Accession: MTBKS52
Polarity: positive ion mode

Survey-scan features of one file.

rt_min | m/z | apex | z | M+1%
4.44 | 480.229 | 8.6e2 | 1 | 29
4.45 | 535.155 | 3.0e2 | - | -
4.51 | 801.239 | 1.8e2 | - | -
4.52 | 683.155 | 1.5e3 | 1 | 29
4.52 | 279.174 | 1.4e2 | - | -
4.54 | 595.173 | 7.0e2 | - | -
4.56 | 433.118 | 7.2e2 | 1 | 24
4.61 | 581.160 | 3.7e2 | - | -
4.62 | 347.173 | 2.4e2 | - | -
4.63 | 339.078 | 5.9e2 | - | -
4.65 | 503.199 | 8.1e2 | 1 | 27
4.65 | 669.180 | 4.3e2 | 1 | 25
4.66 | 757.214 | 4.1e2 | 1 | 40
4.66 | 323.132 | 1.4e2 | - | -
4.68 | 787.223 | 2.5e2 | 1 | 34
4.68 | 147.048 | 1.7e2 | - | -
4.71 | 463.129 | 8.1e2 | - | -
4.73 | 450.118 | 8.3e2 | 1 | 25
4.74 | 449.107 | 2.8e3 | - | -
4.74 | 448.110 | 1.6e2 | - | -
4.74 | 655.196 | 1.7e2 | - | -
4.76 | 479.123 | 5.4e2 | - | -
4.77 | 321.067 | 1.9e2 | - | -
4.85 | 802.244 | 6.1e3 | 1 | 24
4.85 | 741.218 | 5.0e3 | 1 | 36
4.86 | 1571.406 | 1.4e2 | 1 | 87
4.87 | 772.230 | 6.1e3 | 1 | 23
4.87 | 331.087 | 5.7e2 | 1 | 18
4.87 | 493.141 | 4.8e2 | 1 | 28
4.88 | 825.154 | 1.4e2 | - | -
4.88 | 1541.409 | 1.2e2 | - | -
4.89 | 793.208 | 1.7e2 | - | -
4.90 | 385.137 | 1.7e2 | - | -
4.91 | 655.198 | 5.4e2 | 1 | 30
4.95 | 516.162 | 1.5e2 | - | -
4.96 | 515.165 | 4.2e2 | - | -
4.96 | 579.179 | 6.0e2 | 1 | 29
5.01 | 569.327 | 3.4e2 | 2 | 67
5.01 | 594.282 | 1.2e2 | - | -
5.03 | 639.199 | 4.2e3 | 1 | 32
5.06 | 609.190 | 1.4e3 | 1 | 33
5.10 | 577.163 | 5.0e2 | - | -
5.11 | 447.192 | 2.5e2 | - | -
5.12 | 625.186 | 4.8e2 | 1 | 33
5.12 | 741.219 | 5.9e2 | 1 | 40
5.14 | 317.037 | 1.6e2 | - | -
5.15 | 801.241 | 3.3e2 | 1 | 51
5.15 | 787.224 | 1.7e2 | - | -
5.17 | 771.230 | 7.9e2 | 1 | 39
5.20 | 433.119 | 6.5e2 | 1 | 29
5.23 | 353.093 | 4.6e2 | - | -
5.28 | 1038.195 | 1.6e2 | 1 | 76
5.29 | 985.285 | 2.9e3 | 1 | 44
5.29 | 494.135 | 2.4e3 | - | -
5.29 | 495.148 | 5.8e2 | - | -
5.29 | 331.087 | 2.3e2 | - | -
5.29 | 757.216 | 1.3e2 | - | -
5.30 | 493.113 | 6.4e3 | - | -
5.31 | 214.187 | 2.6e2 | - | -
5.31 | 492.136 | 2.2e2 | - | -
5.33 | 464.134 | 7.0e2 | 1 | 24
5.34 | 463.123 | 2.6e3 | - | -
5.35 | 845.227 | 1.7e2 | - | -
5.51 | 494.149 | 1.4e2 | - | -
5.52 | 831.243 | 4.7e2 | 1 | 44
5.54 | 515.159 | 3.1e2 | - | -
5.55 | 719.233 | 9.5e2 | 1 | 38
5.55 | 689.219 | 7.4e2 | 1 | 41
5.55 | 754.271 | 2.2e2 | 1 | 44
5.64 | 719.227 | 1.5e2 | - | -
5.69 | 801.235 | 4.7e2 | 1 | 44
5.72 | 567.177 | 1.2e2 | - | -
5.72 | 741.222 | 1.3e2 | - | -
5.73 | 689.219 | 7.8e2 | 1 | 36
5.77 | 771.229 | 2.8e2 | 1 | 39
5.77 | 579.146 | 1.3e2 | - | -
5.82 | 411.045 | 5.0e2 | - | -
5.85 | 557.174 | 4.0e2 | 1 | 31
6.08 | 699.203 | 2.1e2 | 1 | 45
6.14 | 689.217 | 2.5e2 | 1 | 41
6.24 | 158.967 | 1.4e2 | - | -
6.29 | 287.065 | 1.8e2 | 1 | 14
6.32 | 158.970 | 1.2e2 | - | -
6.44 | 761.242 | 1.9e3 | 1 | 38
6.44 | 557.174 | 8.5e2 | 1 | 34
6.44 | 873.206 | 1.3e2 | - | -
6.44 | 796.283 | 6.1e2 | 1 | 41
6.44 | 801.237 | 4.6e2 | 1 | 35
7.11 | 331.082 | 1.3e3 | - | -
7.11 | 332.090 | 2.9e2 | - | -
7.15 | 527.162 | 4.2e2 | 1 | 35
7.18 | 301.076 | 2.0e2 | - | -
7.20 | 710.380 | 7.3e2 | 1 | 73
7.20 | 195.143 | 3.2e2 | - | -
7.20 | 352.225 | 2.7e2 | - | -
7.20 | 713.386 | 2.5e2 | - | -
7.20 | 364.139 | 2.5e2 | - | -
7.21 | 275.202 | 1.1e3 | - | -
7.21 | 351.217 | 1.1e3 | - | -
7.21 | 293.215 | 6.8e2 | 1 | 23
